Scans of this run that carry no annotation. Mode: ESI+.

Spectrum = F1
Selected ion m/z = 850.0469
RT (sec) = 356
# MZ	Relative %
543.958	3
563.959	3
675.979	10
767.515	6
808.000	100
809.003	15
850.044	28
//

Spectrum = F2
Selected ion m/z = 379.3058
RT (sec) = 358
# MZ	Relative %
89.060	72
118.093	13
133.085	56
134.086	13
141.160	18
155.108	13
163.149	12
174.131	4
177.111	47
177.171	20
178.123	19
178.797	8
185.098	9
185.194	22
189.166	17
197.078	12
215.122	11
229.217	27
239.146	70
273.243	40
293.212	13
301.342	9
307.139	13
313.181	15
327.225	12
335.275	12
339.157	38
340.158	10
344.274	18
363.313	14
377.215	13
379.311	100
//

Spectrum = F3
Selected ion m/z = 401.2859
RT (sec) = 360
# MZ	Relative %
159.116	5
163.075	12
164.075	5
195.015	5
195.098	4
201.141	6
201.164	8
241.140	5
261.144	3
281.248	10
285.152	5
296.293	26
297.301	9
301.203	5
311.191	4
345.007	1
364.207	6
364.383	2
381.297	5
383.128	4
394.205	6
399.233	5
399.357	5
401.286	100
//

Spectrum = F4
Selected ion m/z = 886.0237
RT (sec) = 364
# MZ	Relative %
188.972	4
198.990	4
206.981	19
217.002	100
218.005	12
282.990	15
284.986	14
293.010	35
295.009	22
296.973	4
314.979	9
325.004	11
326.001	7
359.003	5
360.992	6
369.029	7
371.012	16
392.982	6
401.010	6
402.014	4
403.009	7
439.009	4
447.021	7
448.028	9
448.995	3
451.013	4
479.014	5
555.022	4
633.022	4
805.002	7
806.028	6
807.008	12
809.005	4
882.036	5
883.026	33
884.019	17
//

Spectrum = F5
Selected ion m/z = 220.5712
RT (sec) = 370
# MZ	Relative %
77.039	17
105.034	100
150.982	16
160.998	23
163.075	20
165.987	17
173.115	5
191.019	15
194.973	16
197.015	15
209.024	17
209.072	4
212.983	15
215.019	54
//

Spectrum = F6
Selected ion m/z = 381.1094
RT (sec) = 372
# MZ	Relative %
109.104	19
114.056	5
181.053	17
189.124	17
191.182	15
251.042	13
279.201	17
298.119	9
322.305	7
335.186	11
363.287	12
379.167	12
379.243	8
381.110	100
//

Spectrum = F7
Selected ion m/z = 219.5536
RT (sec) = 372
# MZ	Relative %
82.040	14
105.033	100
125.978	14
134.985	6
151.992	19
163.074	21
164.981	11
176.115	13
197.011	34
200.063	11
209.021	19
209.062	31
215.022	17
//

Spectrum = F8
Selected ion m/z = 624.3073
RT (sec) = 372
# MZ	Relative %
247.203	3
247.930	6
254.930	4
267.945	4
311.946	3
331.954	5
351.959	4
365.130	4
366.151	3
407.199	3
423.204	8
455.987	3
457.983	3
475.992	3
540.013	5
622.029	100
624.305	24
//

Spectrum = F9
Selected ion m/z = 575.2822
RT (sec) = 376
# MZ	Relative %
99.079	3
107.084	2
142.937	3
211.071	3
215.114	3
243.118	2
256.062	2
268.075	3
277.098	3
295.217	2
309.127	4
311.080	2
316.153	3
317.114	2
335.045	2
335.181	3
342.197	3
367.279	3
401.217	3
407.266	2
408.201	3
411.175	3
455.336	10
456.336	6
471.321	4
483.290	2
495.310	3
495.339	3
495.389	7
496.389	4
497.345	3
553.980	3
559.328	2
572.383	5
573.362	5
575.274	100
//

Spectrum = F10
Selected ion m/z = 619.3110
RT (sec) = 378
# MZ	Relative %
95.048	1
131.072	1
133.084	3
137.092	1
177.108	1
191.178	1
226.912	1
239.088	1
270.941	1
283.116	1
283.175	1
289.948	1
291.229	1
309.134	1
320.181	1
351.951	1
355.230	1
365.197	1
393.968	1
413.977	1
431.282	1
435.185	1
451.289	1
475.990	2
477.985	2
499.362	10
500.364	2
539.354	2
539.430	1
539.998	4
540.412	1
581.340	1
603.229	1
617.374	3
617.434	1
619.309	100
//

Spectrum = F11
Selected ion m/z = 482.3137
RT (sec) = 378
# MZ	Relative %
96.089	4
109.096	4
110.068	5
133.086	6
156.072	7
161.119	6
163.103	4
177.107	6
180.138	4
184.092	6
206.946	4
211.096	4
225.083	5
227.199	6
227.940	5
228.203	4
230.131	6
244.091	13
252.963	6
257.140	5
273.938	6
275.148	5
279.120	5
283.261	100
284.266	8
310.311	24
324.188	6
402.362	4
412.121	4
421.311	4
427.283	5
466.306	5
479.273	6
480.258	5
480.288	4
482.309	59
//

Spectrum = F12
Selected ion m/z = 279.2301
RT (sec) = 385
# MZ	Relative %
91.053	48
123.038	14
127.119	30
129.054	29
149.095	19
151.067	8
153.094	65
165.126	25
167.105	17
169.794	9
190.081	17
191.078	5
191.184	27
251.242	29
251.821	12
261.215	100
//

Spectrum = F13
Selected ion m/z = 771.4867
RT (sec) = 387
# MZ	Relative %
122.075	6
123.047	4
138.106	5
163.112	4
165.089	3
179.140	3
205.117	5
212.137	5
221.225	4
243.121	4
248.179	3
249.137	4
265.158	5
267.168	4
295.188	3
324.328	3
329.178	4
343.187	4
345.205	3
349.204	3
355.235	4
387.219	3
390.975	4
428.377	4
433.288	5
457.224	9
458.201	7
461.287	4
467.180	6
471.246	4
473.273	3
495.313	4
507.376	4
591.357	4
686.383	5
771.488	100
//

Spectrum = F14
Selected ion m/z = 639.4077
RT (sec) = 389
# MZ	Relative %
89.058	4
133.086	2
138.132	2
157.100	3
169.121	2
171.077	2
175.014	3
180.106	3
189.172	3
201.126	2
207.175	2
208.987	3
227.127	2
243.119	2
244.137	2
249.168	2
255.179	3
272.123	2
283.265	3
295.152	2
312.205	2
314.978	3
315.150	2
319.251	3
337.115	2
337.232	6
370.219	2
375.194	2
451.243	3
495.243	2
513.281	4
520.336	2
553.305	6
637.273	5
637.402	3
639.405	100
//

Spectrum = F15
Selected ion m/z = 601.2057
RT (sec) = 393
# MZ	Relative %
94.030	2
117.068	2
131.073	2
163.109	2
165.088	2
183.102	2
195.128	1
217.158	2
221.135	3
233.076	12
234.076	3
249.155	2
261.109	2
263.165	2
275.178	2
285.233	2
285.882	2
289.172	2
296.220	2
309.126	2
333.244	2
342.208	2
353.094	2
381.090	12
382.091	4
415.253	2
415.284	2
417.256	3
452.296	2
479.163	7
487.297	2
503.337	2
514.345	1
599.293	2
599.346	2
601.204	100
//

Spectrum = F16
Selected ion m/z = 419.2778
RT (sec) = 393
# MZ	Relative %
89.058	7
109.100	5
133.085	7
139.034	5
141.021	5
163.154	5
171.106	6
175.068	4
177.113	7
181.087	7
195.119	4
207.102	5
210.952	5
222.139	4
267.153	3
271.083	4
279.097	4
286.244	3
293.134	5
293.215	3
299.279	4
315.132	3
329.688	2
333.064	4
395.116	4
395.161	4
395.188	3
400.133	3
403.353	5
413.189	3
413.230	6
413.315	5
417.221	4
417.256	13
417.312	4
419.276	100
//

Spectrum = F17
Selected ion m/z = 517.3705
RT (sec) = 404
# MZ	Relative %
123.116	7
140.116	9
154.130	9
181.121	6
200.029	10
201.161	8
203.044	6
207.043	8
215.180	11
231.141	7
245.139	7
255.222	10
256.155	8
273.228	8
287.207	8
297.041	7
307.149	10
311.177	9
329.176	12
329.267	12
343.306	7
357.211	19
364.315	7
365.131	7
375.219	32
376.210	7
413.287	10
437.161	7
455.173	40
457.181	11
480.359	11
514.371	7
514.817	10
515.346	17
515.383	17
517.365	100
//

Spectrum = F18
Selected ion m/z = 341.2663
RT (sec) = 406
# MZ	Relative %
97.059	3
123.113	2
142.120	4
159.115	5
161.132	6
163.072	21
181.009	4
187.130	8
196.106	8
247.198	4
281.133	8
284.897	2
313.320	5
315.045	6
324.330	4
328.063	6
329.263	5
339.173	4
339.261	7
341.262	100
//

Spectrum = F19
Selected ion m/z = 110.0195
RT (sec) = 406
# MZ	Relative %
90.943	21
92.018	60
99.016	100
101.109	68
//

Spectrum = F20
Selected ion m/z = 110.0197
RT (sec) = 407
# MZ	Relative %
87.004	100
91.976	21
//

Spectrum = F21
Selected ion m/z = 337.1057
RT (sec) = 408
# MZ	Relative %
97.107	9
121.038	9
135.032	10
181.130	4
184.135	8
191.179	9
200.151	12
205.096	8
209.022	9
223.054	8
231.001	4
239.163	6
265.029	6
275.076	5
276.871	6
299.770	6
309.171	4
318.281	7
334.901	3
335.064	8
335.177	4
337.103	100
//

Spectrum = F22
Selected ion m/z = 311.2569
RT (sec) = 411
# MZ	Relative %
93.070	46
95.092	41
106.070	50
117.091	56
199.000	36
239.237	45
241.164	49
247.044	49
251.120	55
257.075	51
259.108	16
263.224	16
266.287	46
271.262	40
279.196	40
281.112	44
291.192	55
293.239	48
309.200	100
//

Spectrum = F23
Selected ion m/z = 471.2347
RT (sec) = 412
# MZ	Relative %
83.049	3
95.050	3
99.046	2
101.058	2
111.079	2
112.080	2
133.086	5
145.046	2
149.135	2
169.101	2
182.107	2
185.096	4
189.167	2
195.120	10
197.156	2
207.103	3
207.143	3
241.209	2
243.213	3
247.171	3
275.083	2
280.263	2
287.195	2
295.073	2
309.275	2
391.343	9
392.342	6
393.346	3
399.268	2
421.233	2
452.332	2
454.298	2
464.314	2
469.284	5
469.323	4
471.236	100
//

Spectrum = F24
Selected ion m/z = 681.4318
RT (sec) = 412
# MZ	Relative %
111.060	9
113.090	10
125.099	11
143.109	8
147.115	8
152.075	9
184.075	9
187.145	8
189.078	9
214.131	11
228.119	11
268.267	11
288.261	8
319.190	13
345.219	17
351.261	11
353.216	8
367.188	9
367.254	9
391.208	10
394.170	9
417.304	15
425.217	8
428.232	9
471.229	16
472.268	8
493.320	18
547.259	9
662.440	12
663.444	13
664.419	9
665.417	15
666.470	10
678.472	25
679.431	31
681.426	100
//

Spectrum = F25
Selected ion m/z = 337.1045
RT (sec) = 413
# MZ	Relative %
79.050	6
113.097	7
119.081	11
145.099	9
189.122	8
199.026	6
203.027	7
205.113	6
211.130	5
233.133	5
251.150	6
275.204	3
281.164	4
283.144	8
292.078	4
293.211	6
299.273	5
313.146	19
319.180	4
335.226	2
335.253	8
335.298	9
337.103	100
//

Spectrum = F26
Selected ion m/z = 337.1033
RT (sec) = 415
# MZ	Relative %
101.057	4
140.996	4
146.987	2
168.041	5
175.019	6
179.048	4
179.064	4
192.020	3
199.009	1
209.115	4
247.109	3
261.119	4
268.158	4
293.118	2
295.132	4
297.042	2
299.181	3
311.132	3
313.150	22
313.220	1
313.263	1
314.140	4
317.252	3
319.261	3
321.235	4
335.183	3
335.241	3
335.271	3
337.104	100
//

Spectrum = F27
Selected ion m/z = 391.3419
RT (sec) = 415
# MZ	Relative %
113.131	94
133.088	67
167.143	64
177.113	100
179.135	13
193.047	42
195.117	84
195.143	43
199.113	44
209.028	58
217.131	39
221.191	40
233.145	54
241.103	49
259.069	43
271.023	69
273.050	39
295.250	42
296.854	21
299.150	44
313.198	42
333.165	41
343.087	21
351.167	45
353.123	31
375.252	57
389.266	55
//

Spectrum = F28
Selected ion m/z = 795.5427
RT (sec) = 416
# MZ	Relative %
163.079	1
163.109	1
177.111	1
189.109	1
209.163	1
222.108	1
247.128	1
253.140	1
263.133	1
307.177	1
309.196	1
336.271	1
344.931	1
351.260	1
355.262	1
358.139	1
361.226	2
381.311	1
395.258	1
404.335	1
414.268	1
466.381	1
476.174	1
494.301	1
515.264	3
567.346	1
670.389	1
696.413	1
743.507	1
753.378	1
791.589	2
792.472	1
792.600	2
793.388	1
793.497	9
795.543	100
//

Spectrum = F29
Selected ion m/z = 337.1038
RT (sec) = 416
# MZ	Relative %
97.068	9
143.978	3
167.043	5
168.011	6
171.078	5
171.112	4
177.096	6
202.117	8
210.019	6
214.973	1
215.039	6
216.048	2
230.994	4
233.225	7
273.236	4
277.137	4
279.158	3
293.117	3
296.221	9
305.844	1
311.128	7
313.140	12
314.139	13
335.167	4
335.229	11
337.104	100
//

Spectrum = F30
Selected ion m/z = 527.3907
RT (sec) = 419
# MZ	Relative %
135.122	3
177.174	4
187.149	2
195.135	2
211.125	5
216.027	2
233.166	2
249.039	4
261.144	2
281.189	2
293.226	2
319.140	7
325.086	2
330.201	3
332.202	3
343.226	3
363.225	3
387.259	2
401.234	9
407.374	2
413.266	4
436.315	2
445.269	20
446.273	5
448.285	2
449.336	2
471.329	3
507.323	2
507.412	2
509.405	3
511.347	2
525.218	15
525.294	2
525.350	4
525.869	4
527.392	100
//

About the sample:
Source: Homo sapiens
Mass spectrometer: maXis
Preparation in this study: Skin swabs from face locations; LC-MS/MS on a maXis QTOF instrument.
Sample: treatment: no cleanser (washout, water only); material: facial skin swab; time: end of washout, week 4
Study: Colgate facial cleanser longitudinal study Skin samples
